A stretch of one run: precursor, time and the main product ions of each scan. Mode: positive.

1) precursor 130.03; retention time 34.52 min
[56.88,7] [73.87,49] [88.89,27]
[99.92,1] [111.86,1] [112.93,2]
[130.07,100]

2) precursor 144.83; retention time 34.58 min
[103.83,100] [104.94,1] [117.03,11]
[128.98,2] [144.82,12]

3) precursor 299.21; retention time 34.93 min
[99.84,7] [121.02,8] [122.90,7]
[163.04,17] [185.02,9] [189.15,7]
[221.26,10] [231.23,7] [238.00,37]
[239.20,21] [241.15,19] [242.01,15]
[243.32,8] [253.22,41] [254.52,19]
[256.89,12] [281.14,100] [299.08,6]

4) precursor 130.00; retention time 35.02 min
[56.86,14] [72.09,1] [73.90,46]
[88.19,1] [88.90,19] [112.13,1]
[130.04,100]

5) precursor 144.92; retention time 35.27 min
[88.84,2] [103.75,100] [116.95,10]
[129.99,1] [145.04,14]

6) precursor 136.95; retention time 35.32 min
[54.04,4] [54.90,16] [57.11,2]
[66.94,2] [70.93,2] [79.12,7]
[80.96,11] [91.87,2] [92.96,15]
[94.88,100] [95.89,21] [96.97,3]
[106.90,4] [109.05,76] [110.00,7]
[119.08,8] [119.92,21] [136.96,85]

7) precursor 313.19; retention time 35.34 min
[151.23,13] [154.84,4] [161.22,4]
[166.97,7] [179.06,6] [181.09,18]
[183.02,16] [195.16,9] [196.81,19]
[202.91,8] [211.14,4] [238.89,6]
[252.19,100] [255.04,14] [257.08,11]
[268.25,4] [285.16,8] [295.01,9]

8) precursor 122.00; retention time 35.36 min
[53.81,2] [80.96,26] [81.84,1]
[92.98,3] [93.93,2] [94.84,7]
[103.81,12] [104.90,7] [106.90,5]
[121.99,100]

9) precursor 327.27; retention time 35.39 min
[108.89,19] [137.05,42] [183.14,8]
[193.00,17] [197.04,32] [199.20,8]
[211.11,74] [223.15,24] [227.46,21]
[232.87,11] [239.14,11] [248.29,8]
[253.11,16] [266.18,72] [269.15,12]
[282.13,100] [309.25,25] [327.05,27]

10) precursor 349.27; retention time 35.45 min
[235.00,3] [247.03,2] [249.43,3]
[261.22,6] [267.18,2] [277.19,2]
[287.12,5] [288.12,10] [289.25,7]
[290.59,2] [291.21,17] [303.26,2]
[305.32,6] [306.28,16] [307.05,3]
[313.32,3] [331.23,9] [349.18,100]

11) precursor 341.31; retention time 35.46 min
[182.99,20] [189.13,9] [196.91,14]
[207.01,11] [208.95,21] [211.03,7]
[225.11,17] [235.27,7] [237.21,8]
[240.11,7] [253.18,19] [266.87,8]
[280.15,100] [283.24,21] [295.23,8]
[296.28,28] [300.02,6] [323.05,36]

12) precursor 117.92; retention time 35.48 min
[71.88,4] [85.92,49] [99.95,67]
[100.90,100] [117.96,67]

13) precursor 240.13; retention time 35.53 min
[70.86,5] [78.83,2] [80.92,23]
[82.86,21] [84.93,10] [93.03,1]
[94.90,81] [96.88,6] [98.90,3]
[108.84,95] [122.95,20] [165.08,13]
[183.01,100] [212.18,7] [222.15,2]
[240.15,74]

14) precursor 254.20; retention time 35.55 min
[80.84,12] [94.88,45] [108.92,14]
[111.87,31] [118.92,13] [120.98,13]
[132.95,13] [142.03,30] [151.00,44]
[161.01,65] [169.06,14] [178.12,13]
[179.11,48] [196.09,45] [197.05,100]
[210.03,15] [236.12,37] [254.10,22]

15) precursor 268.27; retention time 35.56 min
[78.83,7] [80.86,50] [82.91,8]
[84.93,10] [92.97,6] [94.88,100]
[96.90,32] [108.88,75] [110.91,28]
[122.98,59] [136.98,46] [147.06,6]
[151.09,6] [193.03,26] [211.06,88]
[240.22,11] [250.11,81] [268.32,82]

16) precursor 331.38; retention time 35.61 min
[252.18,1] [268.19,4] [269.51,14]
[270.17,100] [273.19,1] [313.19,15]

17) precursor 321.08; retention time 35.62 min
[120.84,8] [138.88,13] [189.04,8]
[232.94,28] [252.93,13] [259.23,30]
[260.11,47] [261.10,21] [262.08,13]
[263.20,63] [274.15,13] [275.37,24]
[276.39,21] [277.14,19] [284.43,10]
[302.29,61] [303.24,100] [306.20,13]

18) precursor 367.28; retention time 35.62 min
[142.88,2] [194.97,2] [209.05,3]
[221.15,3] [249.07,2] [253.20,3]
[265.12,5] [266.90,2] [279.17,6]
[293.22,2] [294.99,3] [305.08,4]
[306.21,100] [307.09,8] [308.22,4]
[309.23,19] [321.13,2] [349.20,13]

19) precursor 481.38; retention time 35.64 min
[221.09,3] [309.14,5] [323.17,5]
[349.10,2] [363.16,3] [367.27,3]
[379.16,3] [393.33,6] [419.28,3]
[420.30,5] [421.30,7] [423.18,13]
[435.23,3] [437.17,3] [463.28,16]
[472.22,11] [472.95,3] [481.40,100]

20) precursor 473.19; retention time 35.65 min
[172.00,64] [211.24,32] [267.15,38]
[270.08,100] [311.31,42] [325.26,39]
[341.24,66] [343.14,36] [369.22,47]
[383.17,29] [385.21,92] [399.17,39]
[411.33,31] [412.32,72] [413.27,34]
[415.28,65] [455.22,73] [473.22,93]

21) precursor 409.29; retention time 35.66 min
[195.20,6] [223.05,6] [237.13,18]
[251.11,8] [253.08,7] [293.14,6]
[295.18,7] [307.15,10] [309.00,6]
[319.10,6] [321.19,19] [334.97,10]
[347.20,9] [348.23,10] [349.26,17]
[351.11,64] [365.18,7] [391.35,100]

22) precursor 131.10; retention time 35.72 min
[54.92,7] [66.85,10] [74.02,9]
[84.92,24] [85.88,6] [86.96,16]
[88.92,6] [94.88,8] [95.94,8]
[97.03,23] [99.92,10] [103.04,13]
[103.85,6] [110.00,61] [112.86,100]
[113.89,23] [123.87,5] [130.96,54]

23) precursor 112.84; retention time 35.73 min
[66.83,1] [70.87,1] [82.93,2]
[84.80,8] [91.65,100] [92.38,68]
[94.82,8] [100.50,13] [101.36,9]
[112.87,2]

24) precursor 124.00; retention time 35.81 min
[58.07,1] [66.66,1] [80.96,2]
[81.76,2] [82.80,20] [83.69,2]
[94.11,3] [95.01,2] [95.88,19]
[103.06,10] [105.73,100] [109.00,8]
[112.03,6] [114.92,1] [123.93,81]

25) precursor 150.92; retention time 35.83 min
[56.82,1] [78.70,2] [80.88,5]
[89.00,6] [92.92,6] [94.95,14]
[104.72,3] [106.95,16] [108.07,2]
[109.12,67] [109.89,100] [120.86,2]
[122.95,50] [130.16,15] [132.97,24]
[136.24,2] [139.36,2] [150.91,6]

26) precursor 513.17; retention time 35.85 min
[267.05,26] [281.16,23] [325.15,35]
[341.28,38] [354.32,24] [381.32,28]
[383.26,40] [411.21,22] [425.09,69]
[439.22,26] [453.29,51] [455.31,34]
[466.99,47] [471.92,24] [477.41,27]
[481.28,21] [492.37,37] [495.09,100]

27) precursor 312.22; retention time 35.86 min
[212.08,7] [226.84,6] [239.85,5]
[252.21,7] [253.26,4] [254.12,16]
[256.32,7] [266.01,13] [268.24,10]
[269.39,6] [270.95,100] [271.93,6]
[280.27,5] [289.00,4] [290.79,5]
[291.61,6] [294.11,54] [303.07,9]

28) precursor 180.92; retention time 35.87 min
[94.92,1] [106.88,2] [108.94,2]
[120.99,6] [122.97,17] [125.09,2]
[134.99,10] [136.81,7] [137.91,3]
[139.12,20] [139.88,100] [145.09,2]
[151.47,1] [152.79,6] [160.01,4]
[161.96,2] [162.98,29] [181.20,1]

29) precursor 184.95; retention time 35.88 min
[111.10,5] [120.97,9] [123.03,3]
[123.96,4] [125.02,6] [126.97,4]
[128.99,3] [138.85,27] [140.77,48]
[143.68,100] [148.93,5] [154.86,4]
[156.99,21] [163.82,7] [164.48,4]
[166.97,28] [170.08,4] [172.85,3]

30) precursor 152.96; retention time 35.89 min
[69.10,2] [80.97,1] [89.66,1]
[92.85,18] [94.86,8] [96.96,5]
[106.81,7] [108.92,8] [111.06,51]
[111.74,100] [116.91,2] [122.96,1]
[124.95,14] [125.77,1] [132.14,13]
[134.93,31] [137.44,1] [153.02,3]

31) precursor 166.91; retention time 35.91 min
[56.91,1] [94.96,1] [106.92,5]
[108.88,7] [110.86,4] [120.94,14]
[122.34,2] [122.98,8] [124.89,11]
[125.92,100] [139.04,11] [145.44,1]
[146.07,12] [148.10,1] [148.85,20]
[154.96,2] [157.41,1] [167.06,1]

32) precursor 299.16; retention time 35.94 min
[99.08,29] [126.79,9] [210.72,17]
[238.16,79] [240.95,29] [253.18,15]
[254.30,36] [255.11,10] [256.20,9]
[257.39,21] [258.00,58] [263.08,12]
[268.13,23] [270.65,22] [277.83,10]
[281.04,100] [290.15,15] [299.15,9]

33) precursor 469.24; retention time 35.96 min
[223.04,16] [267.09,16] [281.25,16]
[311.20,17] [323.23,25] [325.08,17]
[339.35,14] [381.25,48] [395.32,42]
[397.18,15] [409.17,21] [411.36,36]
[412.28,20] [423.17,24] [427.77,52]
[433.08,16] [451.26,100] [460.72,18]

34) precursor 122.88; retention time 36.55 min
[56.95,9] [66.85,5] [67.89,1]
[78.96,4] [80.88,76] [81.78,3]
[93.89,2] [94.96,64] [95.86,4]
[104.83,18] [106.18,2] [113.87,8]
[122.89,100]

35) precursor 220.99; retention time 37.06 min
[72.84,100] [122.85,1] [132.84,1]
[137.15,1] [147.03,2] [149.06,3]
[150.88,2] [162.95,2] [164.89,5]
[174.95,2] [177.00,2] [179.11,4]
[193.03,6] [203.03,6] [205.04,84]
[205.95,22] [206.99,15] [221.01,7]

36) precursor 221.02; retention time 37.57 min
[72.86,100] [108.88,4] [132.88,5]
[151.17,3] [152.89,3] [157.50,6]
[163.09,4] [165.07,8] [175.22,14]
[177.08,3] [178.92,17] [185.11,3]
[193.15,18] [203.06,10] [205.02,91]
[206.15,23] [206.90,4] [221.07,12]

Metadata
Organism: Echinacea purpurea
Acquired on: LTQ XL
Sample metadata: material: root extract
Study: Analysis of botanicals and botanical supplements by LC-MS/MS-based molecular networking: approaches for annotating plant metabolites and authentication
Repository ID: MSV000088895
